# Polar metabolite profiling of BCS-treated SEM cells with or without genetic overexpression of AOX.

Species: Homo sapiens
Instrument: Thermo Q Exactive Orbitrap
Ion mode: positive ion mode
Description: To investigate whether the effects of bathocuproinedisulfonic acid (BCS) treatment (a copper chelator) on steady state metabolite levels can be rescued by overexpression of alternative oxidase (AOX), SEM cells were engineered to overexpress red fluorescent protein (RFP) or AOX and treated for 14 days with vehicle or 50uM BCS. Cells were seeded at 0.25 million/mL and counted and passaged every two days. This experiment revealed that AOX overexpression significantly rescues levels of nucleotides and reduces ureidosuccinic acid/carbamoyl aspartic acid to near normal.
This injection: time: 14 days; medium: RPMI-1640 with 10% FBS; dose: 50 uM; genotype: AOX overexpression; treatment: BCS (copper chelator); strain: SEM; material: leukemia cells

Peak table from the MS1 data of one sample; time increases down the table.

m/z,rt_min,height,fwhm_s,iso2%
176.128,7.94,3.6e4,24,-
201.123,7.94,3.5e4,11,-
205.191,7.96,3.0e5,100,-
173.165,7.96,4.9e4,17,-
436.339,7.96,4.0e4,34,-
173.092,7.99,4.2e5,14,-
156.102,7.99,1.3e5,17,-
284.196,7.99,6.1e4,32,-
234.982,7.99,5.5e4,43,-
240.107,7.99,3.4e4,6,-
130.105,7.99,3.3e4,11,-
170.128,8.01,2.6e5,24,-
221.112,8.01,4.6e4,9,-
312.975,8.01,4.3e4,8,-
367.092,8.04,1.1e5,43,-
219.056,8.04,3.1e4,18,-
209.003,8.07,1.5e5,14,-
244.128,8.07,1.3e5,14,-
206.194,8.07,3.1e4,12,-
149.026,8.09,3.8e5,11,-
178.122,8.09,1.8e5,26,-
185.055,8.09,1.3e5,9,-
130.086,8.09,1.2e5,24,-
147.022,8.09,8.8e4,17,-
311.107,8.09,6.3e4,23,-
362.084,8.09,5.5e4,9,-
112.075,8.09,5.5e4,24,-
167.052,8.09,3.8e4,6,-
203.066,8.12,3.7e5,18,-
148.097,8.12,2.2e5,14,-
154.044,8.12,1.8e5,202,-
151.029,8.12,1.5e5,30,-
161.165,8.12,1.5e5,67,-
359.037,8.12,1.1e5,14,-
74.023,8.12,6.4e4,9,-
167.045,8.12,5.6e4,15,-
385.127,8.14,4.8e5,14,-
194.117,8.14,2.2e5,202,-
270.148,8.14,2.0e5,23,-
331.043,8.14,1.3e5,9,-
213.015,8.14,1.1e5,9,-
117.113,8.14,7.5e4,11,-
347.016,8.14,5.7e4,8,-
449.335,8.14,4.3e4,23,-
234.997,8.14,4.2e4,6,-
122.084,8.17,3.7e5,5,-
156.072,8.17,3.1e5,5,-
247.128,8.17,3.0e5,9,-
445.976,8.17,2.7e5,5,-
278.086,8.17,1.3e5,17,-
250.091,8.17,1.2e5,21,-
441.055,8.17,7.2e4,6,-
306.128,8.19,3.7e5,14,-
203.102,8.19,2.0e5,14,-
247.078,8.19,1.1e5,12,-
186.076,8.22,3.8e5,9,-
253.103,8.22,3.2e5,39,-
298.092,8.22,3.0e5,7,-
262.999,8.22,2.4e5,9,-
303.048,8.22,2.2e5,8,-
569.059,8.22,2.0e5,7,-
140.070,8.22,1.7e5,7,-
413.060,8.22,1.6e5,7,-
291.020,8.22,1.6e5,10,-
160.024,8.22,1.6e5,17,-
438.098,8.22,1.5e5,7,-
250.050,8.22,1.5e5,64,-
158.081,8.22,1.3e5,12,-
326.087,8.22,1.3e5,9,-
565.052,8.22,1.1e5,6,-
155.045,8.22,1.0e5,13,-
130.061,8.22,9.4e4,18,-
214.071,8.22,9.2e4,12,-
270.118,8.22,9.1e4,21,-
390.112,8.22,7.5e4,9,-
514.054,8.22,6.9e4,6,-
664.453,8.22,6.3e4,46,-
237.107,8.24,5.0e5,15,-
98.984,8.24,4.3e5,9,-
292.115,8.24,4.2e5,7,-
344.089,8.24,3.3e5,10,-
293.037,8.24,2.6e5,12,-
503.049,8.24,2.3e5,10,-
257.048,8.24,2.2e5,7,-
227.102,8.24,2.0e5,14,-
194.102,8.24,1.9e5,24,-
232.081,8.24,1.5e5,21,-
641.005,8.24,1.4e5,9,-
552.058,8.24,1.1e5,12,-
207.061,8.24,1.1e5,17,-
662.055,8.24,8.8e4,9,-
111.044,8.24,8.1e4,7,-
211.096,8.24,7.8e4,33,-
238.092,8.24,7.8e4,9,-
211.947,8.24,7.4e4,6,-
160.060,8.24,7.3e4,17,-
215.055,8.24,7.2e4,9,-
178.071,8.24,7.1e4,17,-
147.076,8.24,6.9e4,15,-
154.086,8.24,6.5e4,21,-
609.054,8.24,5.6e4,6,-
87.044,8.24,5.6e4,20,-
305.000,8.27,4.2e5,9,-
360.966,8.27,4.1e5,9,-
202.034,8.27,4.0e5,9,-
146.165,8.27,4.0e5,53,-
130.050,8.27,3.8e5,15,-
132.065,8.27,3.6e5,15,-
442.057,8.27,3.5e5,12,-
707.069,8.27,2.8e5,12,-
189.039,8.27,2.7e5,10,-
173.055,8.27,2.5e5,39,-
165.075,8.27,2.5e5,7,-
356.959,8.27,2.4e5,9,-
240.071,8.27,2.4e5,10,-
168.076,8.27,2.4e5,10,-
300.993,8.27,2.3e5,10,-
344.039,8.27,2.2e5,10,-
366.974,8.27,2.1e5,10,-
322.007,8.27,2.1e5,10,-
389.054,8.27,2.1e5,12,-
255.118,8.27,2.1e5,12,-
245.065,8.27,2.0e5,14,-
129.054,8.27,1.9e5,9,-
645.013,8.27,1.7e5,9,-
245.112,8.27,1.6e5,14,-
195.061,8.27,1.6e5,18,-
168.011,8.27,1.6e5,15,-
495.061,8.27,1.5e5,9,-
289.040,8.27,1.4e5,12,-
261.060,8.27,1.4e5,10,-
178.034,8.27,1.3e5,15,-
289.031,8.27,1.3e5,12,-
138.055,8.27,1.3e5,17,-
229.957,8.27,1.2e5,9,-
295.189,8.27,1.2e5,10,-
147.065,8.27,1.2e5,6,-
362.967,8.27,1.1e5,7,-
219.061,8.27,1.1e5,9,-
169.086,8.27,1.1e5,23,-
89.107,8.27,1.0e5,30,-
230.045,8.27,9.8e4,10,-
351.029,8.27,9.7e4,6,-
605.060,8.27,9.5e4,10,-
79.450,8.27,9.4e4,10,-
112.039,8.27,8.7e4,17,-
329.046,8.27,8.5e4,15,-
119.034,8.27,8.3e4,10,-
175.023,8.27,8.1e4,7,-
168.069,8.27,7.7e4,23,-
276.194,8.27,7.3e4,18,-
132.029,8.27,7.3e4,6,-
336.325,8.27,7.1e4,15,-
283.078,8.27,7.0e4,9,-
276.002,8.27,6.8e4,6,-
100.039,8.27,6.5e4,15,-
248.112,8.27,6.0e4,9,-
344.205,8.27,5.6e4,15,-
383.215,8.27,5.5e4,26,-
213.112,8.27,5.4e4,26,-
343.004,8.27,5.4e4,18,-
226.107,8.27,5.2e4,15,-
391.052,8.29,4.7e5,12,-
393.048,8.29,4.5e5,12,-
287.043,8.29,4.3e5,12,-
501.052,8.29,4.3e5,12,-
283.049,8.29,4.2e5,12,-
242.086,8.29,4.1e5,12,-
129.018,8.29,4.0e5,9,-
497.058,8.29,4.0e5,12,-
307.065,8.29,3.9e5,10,-
128.034,8.29,3.6e5,10,-
224.076,8.29,3.1e5,12,-
106.086,8.29,3.0e5,27,-
157.013,8.29,2.9e5,10,-
181.037,8.29,2.7e5,13,-
450.046,8.29,2.5e5,12,-
215.066,8.29,2.5e5,9,-
395.045,8.29,2.5e5,12,-
810.126,8.29,2.2e5,12,-
228.071,8.29,1.9e5,6,-
721.049,8.29,1.8e5,13,-
289.054,8.29,1.5e5,10,-
658.062,8.29,1.4e5,10,-
554.051,8.29,1.2e5,10,-
176.055,8.29,1.2e5,11,-
79.228,8.29,1.2e5,10,-
164.055,8.29,1.2e5,12,-
271.042,8.29,1.0e5,12,-
384.148,8.29,1.0e5,9,-
79.007,8.29,1.0e5,10,-
660.059,8.29,1.0e5,12,-
118.050,8.29,9.7e4,12,-
397.042,8.29,9.6e4,9,-
85.028,8.29,9.1e4,6,-
607.055,8.29,8.6e4,12,-
200.037,8.29,8.3e4,24,-
257.076,8.29,8.0e4,9,-
143.034,8.29,7.9e4,7,-
101.023,8.29,7.7e4,6,-
